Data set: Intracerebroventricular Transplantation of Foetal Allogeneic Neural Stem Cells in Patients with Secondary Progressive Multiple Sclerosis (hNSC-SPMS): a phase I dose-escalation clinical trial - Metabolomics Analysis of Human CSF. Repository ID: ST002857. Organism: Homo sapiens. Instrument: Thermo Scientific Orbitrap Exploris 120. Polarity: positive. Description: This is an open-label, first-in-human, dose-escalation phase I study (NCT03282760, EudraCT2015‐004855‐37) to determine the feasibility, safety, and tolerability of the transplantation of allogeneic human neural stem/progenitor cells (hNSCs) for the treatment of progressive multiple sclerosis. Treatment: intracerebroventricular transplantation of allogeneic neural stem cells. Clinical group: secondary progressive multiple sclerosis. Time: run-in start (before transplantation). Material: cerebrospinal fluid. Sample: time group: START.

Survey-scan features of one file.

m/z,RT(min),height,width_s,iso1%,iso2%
121.9663,1.77,6.0e5,4,-,-
157.0835,1.77,3.6e5,2,-,-
123.9645,1.77,3.5e5,4,-,-
247.1289,1.77,2.0e5,1,-,-
136.1121,1.77,1.2e5,2,-,-
258.2177,1.77,9.5e4,1,-,-
105.9538,1.77,8.7e4,3,-,-
155.9933,1.77,4.4e4,4,-,-
284.2068,1.78,6.6e5,1,-,-
256.1755,1.78,4.1e5,1,-,-
169.0971,1.78,5.9e4,3,-,-
101.1076,1.78,5.2e4,17,-,-
152.1070,1.78,2.2e5,1,-,-
187.0941,1.78,8.5e4,1,-,-
155.0703,1.78,6.5e4,57,-,-
80.0495,1.78,4.5e4,6,-,-
153.0910,1.78,4.1e4,60,-,-
254.2196,1.78,4.0e4,16,-,-
506.9625,1.79,4.5e5,2,11,95
159.0916,1.79,1.0e5,1,-,-
522.9364,1.79,9.8e4,2,-,-
510.9587,1.79,7.7e4,1,-,-
524.9344,1.79,7.3e4,2,-,-
174.0292,1.79,7.1e4,2,-,-
157.9885,1.79,5.6e4,6,-,-
152.9949,1.79,5.3e4,8,-,-
561.1287,1.79,4.5e4,6,-,-
158.1652,1.79,4.4e4,12,-,-
195.1128,1.79,5.5e5,1,-,-
140.0683,1.79,5.0e5,2,-,-
203.0540,1.79,4.2e5,1,-,-
182.0691,1.79,3.9e5,1,-,-
305.1572,1.79,3.7e5,1,-,-
300.2017,1.79,2.9e5,1,-,-
299.2581,1.79,2.5e5,85,-,-
283.1752,1.79,2.5e5,1,-,-
280.9968,1.79,1.7e5,1,-,-
102.1279,1.79,1.1e5,14,-,-
110.0602,1.79,6.3e4,3,-,-
634.1512,1.79,6.1e4,2,64,-
229.1367,1.79,5.5e4,1,-,-
128.9044,1.79,5.5e4,55,-,-
143.0703,1.79,4.9e4,3,-,-
114.9672,1.79,4.9e4,7,-,-
155.9931,1.79,4.9e4,1,-,-
157.0859,1.79,4.9e4,8,-,-
172.0055,1.79,4.8e4,11,-,-
427.2206,1.79,4.4e4,6,-,-
158.0964,1.79,2.3e5,1,-,-
115.9642,1.79,1.9e5,53,-,-
297.2425,1.79,1.9e5,85,-,-
295.1288,1.79,1.4e5,1,-,-
115.0755,1.79,1.0e5,2,-,-
117.9597,1.79,8.9e4,51,-,-
83.0605,1.79,8.5e4,2,-,-
147.0309,1.79,6.1e4,5,-,-
88.0758,1.79,5.9e4,10,-,-
217.0343,1.79,5.3e4,27,-,-
127.0755,1.79,4.6e4,53,-,-
151.0754,1.79,4.5e4,53,-,-
141.0911,1.79,4.4e4,11,-,-
100.1123,1.79,4.4e4,8,-,-
172.0968,1.79,4.4e4,9,-,-
344.2280,1.80,2.6e5,1,-,-
158.1176,1.80,1.6e5,1,-,-
349.1834,1.80,1.5e5,1,-,-
327.2015,1.80,8.9e4,1,-,-
158.9861,1.80,7.9e4,2,-,-
259.1540,1.80,7.1e4,67,-,-
246.1700,1.80,5.0e5,1,-,-
247.1441,1.80,4.8e5,1,-,-
183.0992,1.80,4.5e5,1,-,-
269.1262,1.80,2.2e5,1,-,-
143.1067,1.80,1.7e5,1,-,-
150.1278,1.80,1.3e5,2,-,-
160.0968,1.80,8.7e4,2,-,-
145.0353,1.80,5.1e4,12,-,-
201.1115,1.80,4.9e4,7,-,-
187.0965,1.80,4.8e4,3,-,-
172.0403,1.80,4.6e4,1,-,-
142.0863,1.80,4.4e4,7,-,-
199.0940,1.81,1.3e5,1,-,-
245.0995,1.81,3.4e5,1,-,-
225.1096,1.81,1.3e5,3,-,-
215.0889,1.81,8.5e4,2,-,-
836.0444,1.82,6.7e5,1,28,-
954.9781,1.82,5.4e5,1,-,-
890.5809,1.82,5.0e5,1,-,-
835.6687,1.82,4.0e5,1,-,-
955.5493,1.82,3.8e5,1,-,-
892.6459,1.82,2.6e5,2,-,-
955.6199,1.82,2.4e5,1,-,-
954.8345,1.82,1.9e5,1,-,-
786.5711,1.82,1.8e5,1,-,-
836.7944,1.82,1.8e5,1,-,-
956.4771,1.82,1.8e5,1,-,-
836.8568,1.82,1.5e5,2,-,-
892.4446,1.82,1.5e5,1,-,-
947.6902,1.82,1.5e5,1,-,-
836.9182,1.82,1.2e5,2,-,-
